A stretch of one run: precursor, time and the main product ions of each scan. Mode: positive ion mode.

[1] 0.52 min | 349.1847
strong (>30%): 349.1841
medium (5-30%): 349.0878

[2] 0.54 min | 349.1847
strong (>30%): 349.1845
medium (5-30%): 349.0889

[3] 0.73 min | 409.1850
strong (>30%): 407.1880 409.1849
medium (5-30%): 349.1852
weak (<5%): 95.0851 115.9533 115.9806 123.0462 130.9800 134.9723 151.9714 161.9646 163.0283 177.0082 180.8931 192.0092 193.0158 194.8506 205.0157 232.0849 249.0419 251.0459 251.0832 252.0698 252.1087 301.1413 302.3107 306.0382 330.7335 350.1874 364.0764 368.8932 377.4026 405.4846 405.7471 407.0867 407.3573

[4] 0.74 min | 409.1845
strong (>30%): 407.1884 409.1836
medium (5-30%): 349.1837
weak (<5%): 148.9874 161.9922 205.0143 205.1018 219.0344 227.1064 233.0513 274.0642 274.9255 297.9485 306.0371 307.0485 307.0802 331.0934 336.2321 350.1864 357.2232 361.3103 364.0758 370.8734 394.1981 407.1202

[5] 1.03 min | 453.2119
strong (>30%): 451.2147 453.2092
medium (5-30%): 249.0450 393.2123
weak (<5%): 116.9611 130.9349 133.0930 136.9571 158.9786 160.9886 164.0097 177.9911 179.0049 189.1041 192.2067 199.0797 202.9026 204.0059 218.0284 219.0484 227.8781 233.0681 294.8914 337.1003 338.0982 342.7840 349.1777 351.1068 365.1489 374.0315 376.3916 393.0670 393.1614 410.1685 411.8231 443.3430

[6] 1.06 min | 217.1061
strong (>30%): 217.1048
medium (5-30%): 102.0535 116.0020 127.0751 129.0347 130.0789 139.9815 143.0728 144.0891 155.0741 155.9751 167.0734 168.0544 169.9515 173.0756 176.9867
weak (<5%): 151.9337 164.9998 194.1252

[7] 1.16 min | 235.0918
strong (>30%): 147.0389 182.0619 204.0727 235.0909
medium (5-30%): 75.9452 103.0754 116.9638 132.9564 133.9677 134.9733 138.0336 149.9621 150.9712 156.9660 160.9967 170.9408 177.0169 179.0019 183.0706 187.0125 205.0172 205.9378 207.0580 208.0146 211.9427 212.0816 212.9744 213.0561 219.8795 228.9172

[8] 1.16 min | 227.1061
strong (>30%): 227.1060
medium (5-30%): 179.9826 181.9556 183.0826 189.0461 207.0606
weak (<5%): 84.9593 105.9676 116.9509 116.9748 117.9808 118.9414 119.9753 124.9873 139.0578 146.9573 154.0561 159.9621 161.0632 163.0328 177.0471 182.9380 187.0261 194.0553 204.9690 205.0447 207.9834 209.0925 211.0433

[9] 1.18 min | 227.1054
strong (>30%): 227.1047
medium (5-30%): 99.0540 103.0390 109.1088 114.0843 118.9678 131.0266 132.9777 139.0540 147.0466 161.0711 163.0279 163.9305 174.0733 181.0397 181.9547 182.0163 183.0730 186.9802 189.0414 195.0581 202.9925 204.9658 205.0943 207.0560 211.0123 221.8832
weak (<5%): 86.9748 113.9635 118.9433 118.9852 127.9751 137.0075 151.0299 184.9883 192.9820

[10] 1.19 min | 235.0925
strong (>30%): 147.0380 205.0168 213.0765 235.0910
medium (5-30%): 87.0387 100.9671 100.9894 110.0323 115.0535 116.0224 117.9963 132.0285 133.0478 138.0340 146.0412 148.0391 150.9871 155.0245 155.0697 156.9733 159.0174 160.0502 160.9860 161.0677 168.9276 177.0090 179.0018 180.9967 182.0534 182.9917 183.0787 184.9884 194.9332 204.0766 205.0706 219.0078

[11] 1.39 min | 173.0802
strong (>30%): 144.9828 173.0791
medium (5-30%): 80.9316 84.9601 89.9399 90.9035 116.9627 122.0145 130.9670 132.0024 143.0775 143.9752 149.9410 150.0091 155.9753 167.9558
weak (<5%): 125.9820

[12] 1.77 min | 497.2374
strong (>30%): 495.2411 497.2363
medium (5-30%): 437.2361 438.2411
weak (<5%): 81.0701 84.9614 131.0884 178.9944 221.0114 222.0203 223.0278 223.1438 224.1000 247.0503 249.0376 250.0471 256.7949 257.0529 263.0179 282.9309 301.1198 305.1596 313.2286 314.8227 404.0379 418.0633 419.4632 439.1278 453.1550 459.7732 465.7778 468.2021 473.1533 479.0107 479.2411 492.4916

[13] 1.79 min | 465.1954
strong (>30%): 465.1956
medium (5-30%): 349.1807 407.1906
weak (<5%): 82.0672 84.9633 103.0395 132.9262 157.9633 160.0723 162.0955 201.0200 209.9360 225.0741 228.8417 257.1101 263.1397 264.0728 270.9931 289.0817 297.0737 298.8683 301.0911 331.1732 350.1690 350.2115 363.1736 367.8726 375.2243 408.1718 408.2077 409.1641 419.1880 422.1378 427.7708 431.2595 463.6795

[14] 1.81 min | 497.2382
strong (>30%): 495.2425 497.2388
medium (5-30%): 437.2369
weak (<5%): 96.0797 175.0116 191.0052 205.0140 207.0625 222.0235 233.0315 233.0804 246.0125 274.0336 277.0700 277.9843 282.8869 291.1233 320.6776 338.1916 349.1783 363.7305 394.0898 409.1852 413.1122 417.2929 425.8721 438.2320 441.4532 448.4940 451.1799 453.2130 479.2574 489.0413 492.9892 495.1773 495.3210

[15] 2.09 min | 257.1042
strong (>30%): 147.0384 160.0466 179.0000 204.0740 257.1056
medium (5-30%): 89.0580 111.0200 116.9626 133.0848 138.0336 139.0519 140.0702 146.0398 148.0435 152.9756 160.9915 161.0664 162.9889 174.0745 181.0617 182.0536 192.9729 194.9851 196.0030 203.0013 205.0192 205.0870 210.0161 223.0259 224.0199 225.0888 227.1028 249.0448

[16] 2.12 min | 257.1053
strong (>30%): 116.9646 125.0270 146.0423 147.0394 182.0572 204.0746 205.0170 257.1030
medium (5-30%): 85.1004 89.0620 132.9781 133.0858 134.0299 134.0731 134.8908 134.9756 135.9571 152.0536 160.0469 160.9901 163.0273 176.9924 177.0341 178.9945 205.0887 207.0383 212.0792 213.0744 220.2195 223.0281 229.0005 233.2488 234.0874 235.0914 239.1476 249.0448

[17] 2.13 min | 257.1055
strong (>30%): 147.0397 182.0639 204.0723 205.0138 235.0906 257.1026
medium (5-30%): 85.1013 89.0573 116.9633 133.0242 134.9736 135.0513 139.0430 142.9552 148.0419 149.0367 156.0805 160.0491 160.9928 161.0496 171.0939 181.0657 183.0581 183.0825 187.0068 196.0808 203.0405 203.0799 205.0938 207.0175 211.9787 219.0340 221.1530 226.0835 234.0973 249.0442

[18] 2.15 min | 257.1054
strong (>30%): 147.0387 160.0465 179.0009 182.0604 205.0194 231.0328 235.0909 249.0451 257.1035
medium (5-30%): 99.0111 115.0080 116.9641 121.0212 121.9733 126.0316 130.0298 132.9608 134.9747 138.0333 142.9779 146.0406 151.0979 151.9756 156.0441 161.0639 168.0548 181.0632 183.0671 202.9990 203.0737 204.0022 204.0758 205.0645 205.0934 247.0615 248.0345

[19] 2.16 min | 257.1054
strong (>30%): 147.0399 160.0458 179.0027 182.0612 204.0723 249.0451 257.1058
medium (5-30%): 89.0594 99.0897 116.0696 118.9789 134.9761 138.0367 138.1828 139.0765 161.0440 162.0428 163.1516 181.0668 193.0849 202.0193 203.0038 203.0159 204.9508 205.0159 205.0890 206.0178 212.2381 213.0747 220.0920 223.0283 225.0962 227.0866 230.1604 234.0928 235.0923

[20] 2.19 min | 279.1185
strong (>30%): 89.0593 116.9652 146.0410 147.0398 160.0484 179.0004 182.0623 203.0760 204.0734 205.0150 235.0915 249.0433 257.1049
medium (5-30%): 90.9507 115.9568 120.0458 125.0276 132.9613 134.0293 134.9743 138.0357 149.0323 162.0423 176.9858 183.0614 183.0850 202.9991 204.0444 221.0112 222.0267 227.1038 231.0326 246.0459 266.9218 274.9283 275.0535

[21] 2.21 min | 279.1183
strong (>30%): 89.0597 116.9632 147.0390 179.0006 182.0604 204.0744 205.0190 249.0454 279.1202
medium (5-30%): 100.9717 120.0261 138.0344 139.0325 146.0427 150.9718 160.0462 176.9866 177.0071 180.0272 181.0599 183.0620 203.0293 205.0788 207.0164 213.0752 214.9232 222.0160 223.0267 231.0346 231.9265 234.1017 235.0899 248.0398 256.1044 257.1074 277.0918

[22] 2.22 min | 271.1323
strong (>30%): 271.1322
medium (5-30%): 163.0288 181.0409 207.0547 233.0737 251.0835
weak (<5%): 81.0683 100.0295 100.9901 119.0026 122.1040 124.0558 124.9959 126.0273 139.0524 140.0343 143.0046 145.0158 146.0418 148.0550 151.0558 152.0609 161.0651 162.0375 162.0682 174.0810 177.0056 183.0796 189.0418 196.0822 208.0654 210.0645 220.0635 225.0621 249.1186 253.0883

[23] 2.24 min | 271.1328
strong (>30%): 271.1325
medium (5-30%): 161.0658 163.0286 181.0392 207.0546 249.1200 251.0794
weak (<5%): 100.9925 119.0065 125.0370 138.0451 140.0346 143.0399 144.0109 145.0199 148.0605 152.0683 152.1613 163.0765 174.0766 175.0895 179.0043 183.0795 189.0445 196.0911 205.0887 209.0554 215.0719 225.0676 227.1038 233.0694 252.0862 259.0853 260.1020 262.7603

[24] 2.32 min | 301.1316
strong (>30%): 89.0601 116.9640 147.0391 160.0481 178.9996 182.0599 204.0733 205.0166 293.0707
medium (5-30%): 126.0275 132.9604 133.0862 134.9766 138.0327 148.0384 150.9692 158.9751 160.9909 176.9884 181.0641 183.0634 202.9998 203.0248 203.0793 205.0753 223.0282 226.0874 227.1061 231.0312 235.0921 248.0361 249.0439 250.0477 257.1043 279.1212 301.1357

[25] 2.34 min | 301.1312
strong (>30%): 89.0599 138.0338 147.0387 160.0479 179.0016 182.0611 204.0731 205.0180 235.0925 249.0447
medium (5-30%): 116.9643 125.0286 133.0865 134.9777 146.0415 159.0499 160.9921 161.0489 163.0325 176.9858 177.0038 177.9944 181.0601 203.0796 205.0740 222.0243 223.0281 226.0860 231.0360 234.0972 239.1581 247.0474 248.0390 249.1191 293.0696 301.1302

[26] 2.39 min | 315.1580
strong (>30%): 315.1577
medium (5-30%): 89.0601 133.0866 163.0272 207.0539 233.0717 251.0810 277.0987 293.1475
weak (<5%): 100.9926 120.0498 126.0451 139.0526 145.0168 148.0601 161.0639 173.0627 181.0424 183.0775 189.0424 190.0454 196.0883 199.0485 209.0663 218.1003 225.0654 226.0659 227.0556 234.0780 249.1143 251.0513 253.0948 259.0843 271.1336 291.8992 293.6819

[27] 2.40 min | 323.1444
strong (>30%): 89.0597 133.0876 136.0780 138.0344 147.0387 160.0463 164.0727 182.0595 182.0812 204.0732 205.0179 235.0922 249.0420 293.0686 323.1406
medium (5-30%): 116.9647 132.9596 134.9767 160.9908 161.0477 176.9863 179.0028 181.0015 183.0601 192.0105 203.0009 205.0733 222.0160 223.0259 225.0896 226.0900 231.0312 247.1007 257.1047 263.0546 292.0677

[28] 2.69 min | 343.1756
strong (>30%): 298.1550 326.1533 343.1718
medium (5-30%): 93.0726 146.0259 147.0523 161.0712 173.0717 177.0677 185.0259 185.0738 186.0682 187.0691 199.0852 212.0919 214.0677 215.1213 216.1245 228.0756 242.1280 252.0744 255.1522 284.1428 299.1586 327.1557 341.1533 341.1953
weak (<5%): 119.0895 129.0676 184.0653 214.1055 215.0696 231.1183 270.1270 280.1664 284.0981

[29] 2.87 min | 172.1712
strong (>30%): 172.1713
medium (5-30%): 114.0870 115.0988 148.9794 150.0170
weak (<5%): 124.1135 129.1136 130.1201 149.9382 157.9687 169.7955

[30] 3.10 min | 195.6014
strong (>30%): 130.0661 192.0621 193.0732
medium (5-30%): 81.0336 82.0531 106.0371 108.0549 109.0614 109.9547 110.0745 120.0553 121.0599 123.0854 124.0584 131.0739 131.9531 133.0802 133.1072 135.0422 137.1017 139.0233 147.9806 149.0387 149.0840 155.0552 161.0646 162.0273 163.0250 163.0611 165.0741 177.0352 177.1115 181.0727 191.0269 191.0556 194.0764

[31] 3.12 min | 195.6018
strong (>30%): 130.0671 193.0751
medium (5-30%): 81.0456 82.0536 85.0381 95.0489 95.0847 108.0558 109.0644 110.0671 118.0398 120.0534 122.0704 125.0367 128.0493 131.0714 131.9508 133.0732 139.0606 143.0732 146.0677 147.0561 149.0626 149.0878 157.0758 158.0898 161.0611 162.0320 163.0602 164.0699 165.0795 167.0717 171.0882 172.9765 173.9900 191.0627

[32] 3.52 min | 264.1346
strong (>30%): 91.0567 100.9657 105.0677 117.0662 119.0860 121.1002 133.1059 136.1224 142.0736 153.0008 184.1258 184.1722 186.0858 194.0892 205.0148 207.0448 222.0961 231.0547 232.1134 241.0396 241.1094 243.0719 248.9422 253.1287 257.0370
medium (5-30%): 113.9635 131.0876 132.9582 145.0883 153.0562 161.1393 187.1474 195.0165 215.1804 223.1078 241.1543

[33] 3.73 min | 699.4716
strong (>30%): 355.2666 373.2746
medium (5-30%): 133.1020 145.1012 185.1325 227.1794 337.2555 356.2668 371.1664 374.2806 697.3506
weak (<5%): 81.0733 105.0709 107.0848 119.0874 143.0861 147.1196 157.1043 159.1228 161.1350 171.1210 173.1336 177.1173 187.1513 197.1396 199.1369 201.1646 215.1465 231.1696 241.1899 243.1842 247.1681 319.2615 338.2579 372.1754 375.2796

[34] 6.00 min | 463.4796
strong (>30%): 165.1278 427.4510
medium (5-30%): 83.1038 137.1267 149.1298 163.1490 166.1315 177.1313 191.1486 205.1667 219.1876 428.4560 461.4225
weak (<5%): 81.0887 95.1076 97.1223 111.1412 123.1451 125.1644 151.1833 174.1389 175.1096 175.1478 189.1340 189.1698 203.1517 206.1704 231.1886 233.2125 275.2607 317.3207 331.3400 345.3560 359.3699 399.4095 429.4581

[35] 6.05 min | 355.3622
strong (>30%): 95.0711 113.0855 277.3139 295.3287
medium (5-30%): 81.0887 95.1077 107.1128 109.1226 118.1167 278.3199 296.3345
weak (<5%): 81.0496 82.0901 85.1214 93.0903 94.0947 96.0716 97.0870 109.0852 111.1423 114.0889 127.1053 130.1510 134.1385 143.1162 149.0305 151.1838 171.1434 214.2369 235.2915 247.2320 255.2861 295.2619 309.3865 311.3801 338.3777

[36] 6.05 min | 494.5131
strong (>30%): 283.3260
medium (5-30%): 89.0785 284.3298 311.3654
weak (<5%): 81.0870 83.1025 87.0634 109.1254 133.1133 175.1888 213.2186 255.2872 283.2817 285.3336 312.3665 477.4772

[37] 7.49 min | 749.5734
strong (>30%): 227.2023
medium (5-30%): 228.2062 355.2635 373.2757
weak (<5%): 95.0858 199.1709 229.2126 255.2305 309.2610 310.2650 337.2546 356.2630 359.2955 374.2814 391.2865 392.2919

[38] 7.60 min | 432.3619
strong (>30%): 98.9851 164.0849 191.1086
medium (5-30%): 135.0802 151.0769 152.0851 163.1145 189.0943 192.1116 311.2956 414.3517 432.3622
weak (<5%): 81.0694 83.0864 95.0859 99.0824 135.1202 137.0668 138.0646 145.1000 149.0619 153.0921 155.0867 159.0850 161.0601 164.1144 165.0846 173.0960 176.0849 190.0941 203.1093 205.1232 217.1297 312.2951 415.3682 430.3812

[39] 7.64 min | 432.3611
strong (>30%): 98.9850 164.0850 191.1074 430.3782
medium (5-30%): 81.0766 91.0563 95.0841 116.9953 119.0833 121.1058 123.1181 135.0833 137.0607 142.0854 150.0686 151.0759 152.0829 155.0920 161.0969 163.1162 165.0898 176.0836 176.1108 177.0942 189.0894 192.1100 203.1065 311.2947 412.3629 414.3488 429.3720 432.3654
weak (<5%): 97.1020 109.1019 122.0678 123.0756

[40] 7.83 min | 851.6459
strong (>30%): 227.2021 255.2337
medium (5-30%): 199.1706 228.2065 256.2372 283.2648
weak (<5%): 200.1743 229.2097 257.2374 271.2264 284.2689 299.2582 359.2796 387.3130

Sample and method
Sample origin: Homo sapiens
Instrument: maXis
Preparation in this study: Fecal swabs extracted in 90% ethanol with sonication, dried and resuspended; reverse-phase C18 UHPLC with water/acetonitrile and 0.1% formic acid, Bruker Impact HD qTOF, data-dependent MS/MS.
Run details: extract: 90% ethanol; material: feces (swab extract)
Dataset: AMG 500 09202016
